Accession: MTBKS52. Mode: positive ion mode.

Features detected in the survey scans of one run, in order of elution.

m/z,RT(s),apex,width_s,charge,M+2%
522.504,966,4.1e1,9,-,-
672.638,966,3.7e1,20,-,-
112.088,966,2.3e1,8,-,-
715.205,966,1.3e1,7,-,-
217.103,966,1.2e1,3,-,-
574.538,966,3.9e1,3,-,-
675.646,966,3.5e1,6,-,-
649.638,966,3.2e1,6,-,-
656.611,966,2.8e1,6,-,-
223.986,966,2.2e1,7,-,-
482.458,966,1.9e1,6,-,-
515.347,966,1.5e1,2,-,-
658.624,967,3.5e1,5,-,-
704.699,967,3.4e1,6,-,-
484.478,967,2.1e1,7,-,-
684.647,967,2.1e1,4,-,-
640.678,967,2.1e1,7,-,-
558.500,967,2.0e1,5,-,-
538.533,967,5.5e1,18,-,-
811.503,967,4.8e1,4,1,26
111.521,967,3.5e1,11,-,-
661.649,967,3.1e1,5,-,-
659.625,967,2.5e1,7,-,-
696.655,967,2.5e1,3,-,-
587.514,967,2.0e1,3,-,-
671.630,967,1.9e1,23,-,-
457.300,967,1.6e1,4,-,-
593.576,968,4.7e1,18,-,-
609.609,968,3.7e1,4,-,-
666.689,968,3.2e1,4,-,-
615.561,968,2.8e1,8,-,-
215.131,968,2.1e1,5,-,-
559.493,968,1.6e1,10,-,-
139.991,968,5.6e1,11,-,-
642.600,968,3.6e1,2,-,-
589.546,968,3.3e1,8,-,-
614.558,968,3.0e1,4,-,-
625.641,968,2.9e1,7,-,-
399.312,968,2.5e1,9,-,-
182.960,968,2.2e1,5,-,-
688.678,969,4.4e1,6,-,-
581.579,969,4.4e1,20,-,-
567.562,969,4.2e1,20,-,-
658.618,969,3.9e1,12,-,-
555.563,969,2.9e1,13,-,-
597.612,969,2.8e1,5,-,-
701.661,969,2.0e1,3,-,-
782.564,969,1.4e1,5,-,-
508.480,969,2.7e1,3,-,-
702.692,969,2.7e1,7,-,-
186.981,969,2.3e1,6,-,-
667.687,969,2.0e1,6,-,-
713.677,969,9.9e0,4,-,-
607.598,970,5.4e1,10,-,-
690.695,970,4.2e1,6,-,-
619.595,970,4.0e1,10,-,-
229.139,970,2.9e1,2,-,-
586.537,970,2.7e1,5,-,-
597.488,970,1.5e1,6,-,-
419.316,970,1.4e1,4,-,-
548.510,970,4.2e1,4,-,-
522.496,970,3.6e1,8,-,-
612.644,970,3.3e1,3,-,-
637.658,970,2.7e1,6,-,-
719.718,970,1.9e1,9,-,-
521.482,970,1.8e1,3,-,-
170.098,970,1.6e1,9,-,-
927.220,970,1.5e1,6,-,-
754.701,970,1.4e1,4,-,-
628.583,971,3.8e1,4,-,-
647.618,971,3.6e1,3,-,-
684.637,971,3.0e1,7,-,-
621.438,971,2.4e1,5,-,-
705.702,971,2.2e1,7,-,-
740.712,971,1.9e1,3,-,-
523.506,971,1.8e1,3,-,-
633.401,971,1.5e1,4,-,-
504.453,971,1.2e1,8,-,-
149.023,971,1.0e1,7,-,-
413.273,971,4.2e1,15,-,-
652.675,971,4.0e1,8,-,-
498.503,971,2.9e1,11,-,-
525.515,971,2.6e1,10,-,-
720.727,971,2.6e1,8,-,-
103.958,971,2.5e1,15,-,-
215.126,971,2.4e1,12,-,-
676.673,972,5.0e1,16,-,-
666.677,972,4.4e1,8,-,-
603.570,972,3.8e1,3,-,-
146.985,972,3.5e1,10,-,-
140.998,972,3.1e1,10,-,-
627.565,972,2.1e1,5,-,-
507.269,972,1.7e1,3,-,-
624.634,972,5.6e1,11,-,-
540.543,972,5.2e1,12,-,-
579.567,972,4.7e1,15,-,-
524.517,972,4.6e1,9,-,-
631.589,972,3.6e1,10,-,-
617.581,972,3.4e1,4,-,-
549.522,972,2.7e1,8,-,-
186.985,972,2.4e1,6,-,-
561.510,972,2.3e1,9,-,-
471.326,972,2.0e1,4,-,-
599.532,972,1.9e1,4,-,-
470.466,972,1.1e1,7,-,-
319.298,973,5.3e1,4,-,-
642.591,973,3.8e1,9,-,-
560.518,973,3.2e1,4,-,-
633.417,973,2.5e1,5,-,-
182.965,973,1.9e1,11,-,-
304.978,973,1.5e1,3,-,-
632.605,973,5.7e1,10,-,-
650.647,973,5.6e1,9,-,-
599.415,973,4.6e1,4,-,-
690.679,973,4.4e1,6,-,-
649.637,973,3.7e1,6,-,-
656.626,973,3.5e1,4,-,-
556.575,973,2.6e1,5,-,-
102.127,973,2.1e1,14,-,-
599.402,974,4.4e1,5,-,-
600.422,974,4.1e1,9,-,-
512.509,974,3.4e1,5,-,-
600.557,974,2.9e1,4,-,-
338.338,974,2.6e1,4,-,-
570.581,974,2.3e1,5,-,-
301.152,974,2.0e1,8,-,-
721.568,974,1.8e1,5,-,-
547.502,974,1.8e1,8,-,-
584.859,974,1.5e1,2,-,-
472.485,974,1.4e1,4,-,-
754.719,974,1.3e1,6,-,-
596.609,974,5.3e1,5,-,-
536.516,974,5.1e1,21,1,-
526.529,974,3.7e1,6,-,-
678.671,974,3.7e1,4,-,-
702.696,974,3.6e1,4,-,-
717.688,974,2.1e1,3,-,-
186.151,974,1.7e1,5,-,-
659.624,975,2.7e1,5,-,-
669.601,975,1.4e1,5,-,-
497.492,975,1.3e1,3,-,-
676.659,975,4.3e1,2,-,-
633.609,975,3.6e1,3,-,-
663.659,975,3.2e1,5,-,-
587.523,975,3.0e1,12,-,-
675.651,975,2.9e1,6,-,-
102.094,975,1.1e1,5,-,-
593.574,976,5.2e1,4,-,-
584.428,976,5.0e1,5,-,-
664.672,976,4.9e1,7,-,-
510.496,976,4.5e1,20,-,-
609.603,976,3.9e1,9,-,-
589.547,976,3.2e1,8,-,-
577.538,976,2.9e1,7,-,-
572.514,976,2.3e1,9,-,-
629.417,976,1.9e1,3,-,-
641.444,976,1.5e1,3,-,-
469.924,976,1.4e1,9,-,-
521.473,976,1.4e1,2,-,-
568.573,976,5.5e1,8,-,-
660.631,976,4.5e1,17,-,-
226.954,976,4.4e1,7,-,-
548.516,976,4.4e1,18,-,-
534.491,976,3.7e1,6,-,-
629.577,976,2.9e1,4,-,-
551.542,976,2.8e1,5,-,-
498.492,976,2.4e1,5,-,-
145.960,976,1.7e1,4,-,-
487.367,976,1.5e1,2,-,-
656.616,977,3.7e1,5,-,-
508.476,977,2.6e1,3,-,-
540.350,977,2.3e1,4,-,-
717.704,977,2.3e1,5,-,-
601.555,977,2.1e1,3,-,-
532.488,977,1.9e1,6,-,-
362.931,977,1.5e1,5,-,-
500.515,977,1.5e1,6,-,-
613.643,977,1.2e1,4,-,-
525.525,977,2.5e1,6,-,-
575.535,977,2.3e1,5,-,-
689.668,977,2.2e1,5,-,-
485.345,977,1.8e1,4,-,-
495.469,977,1.5e1,3,-,-
748.729,977,1.3e1,4,-,-
486.499,977,1.2e1,4,-,-
656.229,977,1.1e1,3,-,-
635.148,978,5.5e1,3,1,-
226.957,978,4.3e1,9,-,-
139.993,978,4.1e1,4,-,-
549.512,978,2.5e1,4,-,-
217.104,978,1.7e1,6,-,-
102.075,978,1.2e1,3,-,-
670.629,978,2.5e1,4,-,-
541.551,978,2.1e1,13,-,-
186.153,978,2.1e1,6,-,-
523.506,978,2.0e1,5,-,-
518.841,978,1.6e1,3,-,-
1013.714,978,1.2e1,5,-,-
644.605,979,4.6e1,17,-,-
702.685,979,3.2e1,10,-,-
706.704,979,3.1e1,6,-,-
626.553,979,2.2e1,5,-,-
627.550,979,1.9e1,5,-,-
173.079,979,1.2e1,6,-,-
129.988,979,3.7e1,18,-,-
512.517,979,3.5e1,9,-,-
651.662,979,3.4e1,4,-,-
569.581,979,3.3e1,9,-,-
661.632,979,3.2e1,8,-,-
611.626,979,2.4e1,3,-,-
681.692,979,2.1e1,4,-,-
570.490,979,1.9e1,5,-,-
734.763,979,1.9e1,6,-,-
938.602,979,1.2e1,4,-,-
492.447,979,1.1e1,5,-,-
105.956,979,1.0e1,4,-,-
579.568,980,4.3e1,5,-,-
688.669,980,4.1e1,7,-,-
628.582,980,3.9e1,10,-,-
677.665,980,2.6e1,5,-,-
140.995,980,2.6e1,8,-,-
393.291,980,1.9e1,5,-,-
419.321,980,1.5e1,7,-,-
630.590,980,4.3e1,12,-,-
581.572,980,3.9e1,7,-,-
158.968,980,3.5e1,4,-,-
555.558,980,3.2e1,3,-,-
560.512,980,3.1e1,14,-,-
744.725,980,2.3e1,4,-,-
284.296,980,1.8e1,6,-,-
545.489,980,1.3e1,4,-,-
146.983,981,3.8e1,11,-,-
637.641,981,3.5e1,4,-,-
336.324,981,3.3e1,5,-,-
625.648,981,3.3e1,9,-,-
535.510,981,2.5e1,2,-,-
724.690,981,1.9e1,4,-,-
496.822,981,1.4e1,3,-,-
468.453,981,1.4e1,9,-,-
413.275,981,4.1e1,4,-,-
670.618,981,2.9e1,4,-,-
680.699,981,2.9e1,3,-,-
399.310,981,2.5e1,10,-,-
136.022,981,2.1e1,7,-,-
304.978,981,2.0e1,7,-,-
709.712,981,1.9e1,7,-,-
584.511,981,1.9e1,5,-,-
533.485,981,1.5e1,4,-,-
257.137,981,1.4e1,4,-,-
591.564,982,4.9e1,9,-,-
143.963,982,3.4e1,10,-,-
577.546,982,3.3e1,6,-,-
215.126,982,3.2e1,10,-,-
718.716,982,2.4e1,5,-,-
615.569,982,1.7e1,4,-,-
518.457,982,1.6e1,5,-,-
492.461,982,1.4e1,4,-,-
474.816,982,1.4e1,2,-,-
927.235,982,1.3e1,3,-,-
662.646,982,5.1e1,4,-,-
441.308,982,4.3e1,12,-,-
496.491,982,2.6e1,8,-,-
925.645,982,2.1e1,5,-,-
464.395,982,1.8e1,3,-,-
519.471,982,1.3e1,2,-,-
619.444,982,1.2e1,7,-,-
197.977,982,1.0e1,4,-,-
674.640,983,4.9e1,6,-,-
638.661,983,4.3e1,5,-,-
598.630,983,3.0e1,4,-,-
691.677,983,3.0e1,8,-,-
112.087,983,2.1e1,15,-,-
726.672,983,1.7e1,4,-,-
466.421,983,1.6e1,5,-,-
610.630,983,5.6e1,5,-,-
692.689,983,3.4e1,15,-,-
881.613,983,2.7e1,5,-,-
551.534,983,2.7e1,9,-,-
546.506,983,2.6e1,6,-,-
612.643,983,2.5e1,4,-,-
746.748,983,2.4e1,6,-,-
498.494,983,2.3e1,6,-,-
182.191,983,2.3e1,11,-,-
474.313,983,2.1e1,3,-,-
140.997,983,2.1e1,7,-,-
681.706,983,1.6e1,3,-,-
479.414,983,1.1e1,4,-,-
725.670,983,9.5e0,4,-,-
610.616,984,5.2e1,5,-,-
658.624,984,4.2e1,6,-,-
567.564,984,4.1e1,9,-,-
659.610,984,3.5e1,12,-,-
706.719,984,2.9e1,9,-,-
556.579,984,2.3e1,8,-,-
532.493,984,2.1e1,5,-,-
653.672,984,2.0e1,5,-,-
145.959,984,1.4e1,5,-,-
582.593,984,5.3e1,7,1,-
562.537,984,5.1e1,7,-,-
664.676,984,5.0e1,7,-,-
555.565,984,3.5e1,9,-,-
716.693,984,2.7e1,4,-,-
689.648,984,2.4e1,3,-,-
732.710,984,1.6e1,4,-,-
182.962,984,1.3e1,9,-,-
679.564,984,1.2e1,3,-,-
786.783,984,1.2e1,5,-,-
931.527,984,1.0e1,3,-,-
607.577,985,4.6e1,4,-,-
690.679,985,4.1e1,8,-,-
413.269,985,3.7e1,4,-,-
589.550,985,2.7e1,5,-,-
667.683,985,2.3e1,5,-,-
641.558,985,2.2e1,3,-,-
542.574,985,1.8e1,5,-,-
611.627,985,2.7e1,6,-,-
937.569,985,2.3e1,6,-,-
558.505,985,1.8e1,5,-,-
644.611,986,5.0e1,7,-,-
647.627,986,3.7e1,7,-,-
482.469,986,2.3e1,5,-,-
657.607,986,2.1e1,4,-,-
731.669,986,1.5e1,5,-,-
662.654,986,5.2e1,7,-,-
674.654,986,4.4e1,6,-,-
678.685,986,4.0e1,3,-,-
526.534,986,3.1e1,5,-,-
937.601,986,2.6e1,6,1,-
143.961,986,2.5e1,7,-,-
734.745,986,1.9e1,5,-,-
579.558,987,4.2e1,9,-,-
633.603,987,4.1e1,6,-,-
602.570,987,3.9e1,4,-,-
588.549,987,3.7e1,6,-,-
540.547,987,3.6e1,5,-,-
508.488,987,2.2e1,4,-,-
103.958,987,2.2e1,8,-,-
533.479,987,1.9e1,6,-,-
521.479,987,1.9e1,6,-,-
669.586,987,1.6e1,4,-,-
519.459,987,1.6e1,3,-,-
259.146,987,1.4e1,5,-,-
568.570,987,5.6e1,6,-,-
624.635,987,5.2e1,5,-,-
537.515,987,4.1e1,8,-,-
837.594,987,3.7e1,3,-,-
663.661,987,3.6e1,8,-,-
524.519,987,3.5e1,5,-,-
631.591,987,3.4e1,4,-,-
598.635,987,2.4e1,4,-,-
496.481,987,2.2e1,5,-,-
675.666,987,2.2e1,6,-,-
326.884,987,1.1e1,6,-,-
833.644,987,1.0e1,5,-,-
652.671,988,4.2e1,4,-,-
651.653,988,3.4e1,5,-,-
601.537,988,3.2e1,12,-,-
643.587,988,3.0e1,12,-,-
556.567,988,2.8e1,4,-,-
640.664,988,2.2e1,5,-,-
576.544,988,4.8e1,4,-,-
605.587,988,4.3e1,7,-,-
569.585,988,2.8e1,5,-,-
673.633,988,2.3e1,4,-,-
665.667,988,2.2e1,3,-,-
500.522,988,1.5e1,5,-,-
793.559,989,4.2e1,5,1,-
672.643,989,3.9e1,11,-,-
704.672,989,3.1e1,4,-,-
688.666,989,3.1e1,4,-,-
512.515,989,3.0e1,4,-,-
696.654,989,2.8e1,5,-,-
670.625,989,2.7e1,5,-,-
229.141,989,2.4e1,4,-,-
570.483,989,2.1e1,7,-,-
535.500,989,1.9e1,6,-,-
401.938,989,1.5e1,4,-,-
577.547,989,3.9e1,4,-,-
628.573,989,3.2e1,3,-,-
304.978,989,2.8e1,3,-,-
593.582,990,4.2e1,10,-,-
623.620,990,4.2e1,7,-,-
158.965,990,3.7e1,9,-,-
182.195,990,3.1e1,6,-,-
575.526,990,2.9e1,5,-,-
383.284,990,1.6e1,4,-,-
683.629,990,1.5e1,3,-,-
514.516,990,1.4e1,6,-,-
197.977,990,1.2e1,5,-,-
497.484,990,1.1e1,5,-,-
564.546,990,5.1e1,3,-,-
413.273,990,4.6e1,4,-,-
621.611,990,4.3e1,33,-,-
658.615,990,4.0e1,5,1,-
678.677,990,3.8e1,3,-,-
273.167,990,3.6e1,26,-,-
597.623,990,2.3e1,4,-,-
705.509,990,2.2e1,6,-,-
469.923,990,1.8e1,4,-,-
186.146,990,1.8e1,9,-,-
